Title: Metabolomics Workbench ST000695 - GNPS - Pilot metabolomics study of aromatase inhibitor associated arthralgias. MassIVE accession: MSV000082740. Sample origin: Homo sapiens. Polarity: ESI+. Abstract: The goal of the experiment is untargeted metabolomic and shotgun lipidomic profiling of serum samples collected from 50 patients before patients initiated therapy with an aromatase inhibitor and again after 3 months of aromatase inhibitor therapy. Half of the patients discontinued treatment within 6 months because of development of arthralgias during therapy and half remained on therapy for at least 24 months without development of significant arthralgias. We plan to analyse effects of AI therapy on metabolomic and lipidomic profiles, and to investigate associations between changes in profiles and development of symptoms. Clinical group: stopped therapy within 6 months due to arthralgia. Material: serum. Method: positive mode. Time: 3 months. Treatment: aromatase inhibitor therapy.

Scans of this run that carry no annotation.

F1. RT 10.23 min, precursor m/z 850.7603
850.7657:100 577.5052:12 576.4980:11 551.4936:10 578.5078:9 552.4981:9 550.4862:7 553.4993:7 575.4952:7 579.5119:5 549.4805:4 604.5300:3 833.7365:3 574.4879:3 603.5253:2 605.5316:2 548.4813:2 815.6594:1

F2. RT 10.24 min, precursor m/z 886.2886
886.2917:100 581.8326:67 613.8911:26 867.8286:18 851.7029:10 588.5039:9 582.8418:6 580.8199:5 589.5082:4 600.5025:4 598.4831:3 868.7682:3 868.7410:3 614.9017:2 597.4904:2 262.2553:2 587.4825:2 586.4741:2

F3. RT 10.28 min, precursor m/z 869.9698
852.7316:100 184.0723:56 811.5948:56 598.5768:36 596.4811:12 265.2714:8

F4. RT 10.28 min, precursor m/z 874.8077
576.5052:100 577.5087:99 601.5095:89 857.7480:79 600.5059:78 575.4985:69 574.4911:34 603.5247:26 599.5027:24 602.5216:22 579.5252:21 578.5217:20 573.4872:10 839.7355:9 871.9663:5 263.2360:4 856.7439:3 264.2406:3

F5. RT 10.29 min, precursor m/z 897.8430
552.5042:100 576.5031:90 624.5046:86 880.7421:71 551.5015:65 575.4998:48 578.5204:34 623.5004:34 600.5043:29 577.5146:20 550.4876:17 599.4997:15 598.4909:14 313.2726:13 549.4835:11 626.5191:9 597.4853:7 314.2749:7

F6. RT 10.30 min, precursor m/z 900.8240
601.5099:100 603.5229:98 602.5197:90 883.7632:77 600.5043:73 599.4995:24 605.5376:16 604.5349:14 865.7521:9 627.5235:6 576.5035:6 577.5066:5 897.8937:4 626.5190:4 575.4969:3 263.2353:3 882.7523:2 339.2868:2

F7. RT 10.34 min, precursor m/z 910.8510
892.8436:100 589.5167:90 893.7515:38 623.5006:23 613.5157:23 563.5010:21 611.4998:19 612.6060:18 630.6156:16 591.5324:14 625.5150:13 637.5153:10 577.5166:9 262.2525:9 264.2688:7 651.5320:7 287.2373:6 601.5157:6

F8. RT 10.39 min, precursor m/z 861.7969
564.5048:100 562.4893:71 602.5195:69 563.5010:56 588.5024:54 576.5040:49 561.4843:42 601.5142:29 587.4999:25 575.5001:23 844.7440:22 590.5191:18 604.5341:16 843.8279:16 574.4879:12 589.5148:7 603.5306:7 573.4863:6

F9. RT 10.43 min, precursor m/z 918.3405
613.8901:100 918.3489:83 612.8845:12 614.8965:12

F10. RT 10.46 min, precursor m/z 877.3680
577.5110:100 603.5243:91 576.5068:70 578.5203:69 579.5242:69 602.5216:67 575.5007:21 601.5164:18 859.7626:14 604.5298:12 605.5381:7 580.5277:5 263.2372:2 841.7517:2 265.2513:2

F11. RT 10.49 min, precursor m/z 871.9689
572.5699:100 574.5903:85 600.6022:46 575.5065:37 573.4938:37 574.4946:30 572.4948:30 854.7908:27 813.6158:26 596.5669:23 573.4821:22 602.5228:15 537.4912:14 576.5000:11 854.7166:9

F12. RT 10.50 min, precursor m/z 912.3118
912.3116:100 609.8602:23 608.8568:22 607.8504:18 610.8704:13 611.8768:10 612.8868:7 894.8613:5 606.8442:2 591.5278:1 613.8821:1 895.7716:1 264.2698:1 614.6154:1 613.5156:1 613.9009:1 614.9058:1

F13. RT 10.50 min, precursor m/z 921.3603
921.3568:100 616.8994:31 615.8955:30 614.8919:16 613.8896:4 617.9017:1 633.8546:1 611.8702:1 612.8940:1

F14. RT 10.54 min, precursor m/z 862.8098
563.5016:100 589.5175:75 577.5182:53 603.5342:47 575.5027:38 565.5183:31 591.5333:13 845.7565:6 561.4846:4 549.4842:2 860.0217:2 265.2523:2

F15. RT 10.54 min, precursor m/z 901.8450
602.5189:100 604.5352:87 601.5166:76 603.5325:63 884.7741:61 600.5056:39 628.5367:27 578.5204:21 599.5023:21 577.5178:12 627.5322:11 866.7634:9 606.5510:9 576.5032:6 898.8978:6 605.5482:5 339.2884:4 263.2367:4

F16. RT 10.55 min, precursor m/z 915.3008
611.8777:100 610.8710:90 612.8836:63 613.8871:22 609.8655:8 615.5349:7 896.8701:6 617.5460:6 601.5154:6 897.7904:3 632.6305:2 905.7547:2 614.8912:2

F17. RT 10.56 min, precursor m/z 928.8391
911.7939:100 629.5413:75 628.5364:59 631.5568:39 578.5187:36 655.5536:35 604.5358:32 605.5400:32 627.5276:32 579.5249:29 630.5508:26 654.5488:26 603.5273:20 626.5209:16 577.5155:13 602.5203:10 893.7844:9 599.5007:9

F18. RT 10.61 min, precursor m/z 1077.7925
1077.7911:100 883.7596:83 195.0356:65 882.7645:13 882.7378:10 184.0717:7 881.7623:6 116.9664:3 217.0174:3 850.7839:3 877.8029:3 1074.3708:2 1060.8826:2 577.5205:2

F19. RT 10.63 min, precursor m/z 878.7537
578.5189:100 579.5218:95 605.5383:76 604.5356:76 577.5164:53 603.5323:27 861.7781:9 875.9783:4 576.5040:3 265.2535:3 266.2567:2 580.5342:2

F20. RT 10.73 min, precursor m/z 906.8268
906.8266:100 606.5433:14 605.5374:12 607.5504:10 604.5324:8 608.5614:4 603.5233:4 609.5668:3 633.5645:2 577.5148:2 889.8051:2 369.3534:2 632.5640:2 576.5022:2 602.5189:1 631.5672:1 579.5193:1 575.5006:1

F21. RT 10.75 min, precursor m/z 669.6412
371.3573:100 370.3541:82 372.3607:43 369.3515:23

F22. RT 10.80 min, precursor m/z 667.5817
370.3545:100 369.3509:74 161.1324:3 147.1168:2

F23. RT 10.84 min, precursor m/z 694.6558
370.3540:100 371.3572:62 369.3508:40 579.5281:3 161.1324:2 147.1171:2

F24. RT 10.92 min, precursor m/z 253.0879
195.0361:100 116.9685:63 59.0632:38 253.0886:11 134.9795:7 152.9908:2 114.9512:2

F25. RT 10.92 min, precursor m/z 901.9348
579.5326:100 602.5212:44 602.6227:30 604.5323:22 884.7700:18 603.5332:15 601.5322:15 601.5087:9 884.8521:7 253.2545:7 601.4923:6 577.6870:6 884.8994:4 884.8228:4 866.7367:4 600.5062:3 263.2353:3 578.5081:3

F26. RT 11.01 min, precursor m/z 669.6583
370.3545:100 369.3509:69 161.1321:2

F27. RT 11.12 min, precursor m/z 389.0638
195.0364:100 116.9681:28 371.0566:19 389.0647:6 134.9783:4 152.9901:2

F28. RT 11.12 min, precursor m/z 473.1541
237.0826:100 195.0352:78 279.0955:23 473.1584:17 116.9686:9 152.9922:3 388.2097:2 134.9764:2

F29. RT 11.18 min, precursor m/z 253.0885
195.0358:100 116.9683:61 59.0632:42 253.0887:10 134.9787:5 88.9380:2 152.9883:2

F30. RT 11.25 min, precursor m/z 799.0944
411.0469:100 217.0178:54 605.0770:35 799.1063:17 587.0747:4 393.0330:3
